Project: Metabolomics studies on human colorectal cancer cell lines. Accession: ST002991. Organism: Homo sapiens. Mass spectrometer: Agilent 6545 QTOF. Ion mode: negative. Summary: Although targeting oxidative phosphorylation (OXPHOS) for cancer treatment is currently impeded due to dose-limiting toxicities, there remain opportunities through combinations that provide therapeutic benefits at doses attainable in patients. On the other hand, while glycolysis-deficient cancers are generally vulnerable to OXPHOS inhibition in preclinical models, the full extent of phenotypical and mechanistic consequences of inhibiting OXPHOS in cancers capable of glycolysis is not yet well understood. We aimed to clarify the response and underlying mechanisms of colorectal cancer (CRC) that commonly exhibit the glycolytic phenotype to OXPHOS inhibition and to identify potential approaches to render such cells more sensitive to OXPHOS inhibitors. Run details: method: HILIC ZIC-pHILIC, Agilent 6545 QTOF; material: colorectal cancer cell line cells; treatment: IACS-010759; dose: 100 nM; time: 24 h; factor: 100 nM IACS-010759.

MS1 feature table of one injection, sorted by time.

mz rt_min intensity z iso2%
331.200 4.10 3.1e3 - -
307.165 4.11 2.1e3 - -
875.674 4.11 2.0e3 - -
331.176 4.12 5.2e3 - -
211.116 4.12 3.0e3 - -
225.149 4.13 5.6e3 - -
582.368 4.13 4.0e3 - -
250.976 4.13 3.4e3 - -
253.163 4.13 2.6e3 - -
182.009 4.13 2.5e3 - -
388.155 4.13 2.5e3 - -
78.960 4.13 2.4e3 - -
463.300 4.13 2.3e3 - -
436.283 4.14 6.1e3 - -
560.900 4.14 5.7e3 - -
732.483 4.14 3.4e3 - -
480.334 4.14 3.1e3 - -
387.236 4.14 2.1e3 - -
765.563 4.16 5.7e3 - -
765.516 4.16 5.2e3 - -
257.161 4.16 2.9e3 - -
453.280 4.18 2.3e3 - -
436.307 4.19 2.8e3 - -
262.144 4.19 2.8e3 - -
121.030 4.20 2.1e3 - -
353.195 4.21 2.3e3 - -
765.550 4.22 5.7e3 - -
583.344 4.22 2.8e3 - -
359.201 4.23 3.6e3 - -
816.535 4.23 2.2e3 - -
479.297 4.24 4.7e3 - -
554.335 4.24 2.5e3 - -
314.196 4.24 2.2e3 - -
450.263 4.25 4.0e3 - -
435.087 4.25 3.5e3 - -
450.288 4.25 2.3e3 - -
187.007 4.25 2.1e3 - -
112.028 4.25 2.1e3 - -
283.119 4.27 2.6e3 - -
285.206 4.28 3.4e3 - -
331.001 4.28 3.0e3 - -
285.168 4.28 2.7e3 - -
285.227 4.28 2.2e3 - -
288.182 4.29 2.8e3 - -
479.323 4.29 2.4e3 - -
394.998 4.30 4.4e3 - -
66.020 4.30 3.1e3 - -
462.323 4.30 2.5e3 - -
270.205 4.30 2.3e3 - -
240.142 4.30 2.3e3 - -
89.024 4.30 2.2e3 - -
201.113 4.31 3.7e3 - -
312.179 4.31 2.4e3 - -
365.164 4.31 2.0e3 - -
257.158 4.32 3.2e3 - -
118.016 4.32 2.1e3 - -
239.158 4.33 6.6e3 - -
726.573 4.33 3.1e3 - -
199.115 4.33 2.8e3 - -
842.585 4.33 2.1e3 - -
271.190 4.34 7.0e3 - -
225.110 4.34 4.9e3 - -
359.170 4.34 4.8e3 - -
87.009 4.34 3.1e3 - -
808.594 4.34 2.7e3 - -
99.045 4.34 2.5e3 - -
361.186 4.36 5.3e3 - -
199.097 4.36 4.8e3 - -
223.189 4.36 3.5e3 - -
211.131 4.36 2.7e3 - -
141.924 4.36 2.5e3 - -
224.170 4.36 2.1e3 - -
213.112 4.37 5.0e3 - -
279.161 4.37 4.0e3 - -
171.102 4.37 3.3e3 - -
343.172 4.37 2.7e3 - -
213.132 4.37 2.6e3 - -
215.127 4.37 2.1e3 - -
235.189 4.38 8.6e3 - -
271.192 4.38 6.8e3 - -
418.099 4.38 4.2e3 - -
256.157 4.38 2.9e3 - -
240.119 4.38 2.5e3 - -
452.301 4.38 2.3e3 - -
430.272 4.38 2.2e3 - -
699.503 4.38 2.2e3 - -
258.171 4.39 7.4e3 - -
175.097 4.39 3.8e3 - -
271.213 4.39 3.3e3 - -
430.244 4.39 3.1e3 - -
295.003 4.39 2.7e3 - -
319.154 4.39 2.2e3 - -
380.998 4.39 2.0e3 - -
225.089 4.41 6.6e3 - -
244.177 4.41 4.8e3 - -
240.100 4.41 4.5e3 - -
255.179 4.41 3.6e3 - -
167.107 4.41 2.4e3 - -
205.124 4.41 2.3e3 - -
317.160 4.42 7.5e3 - -
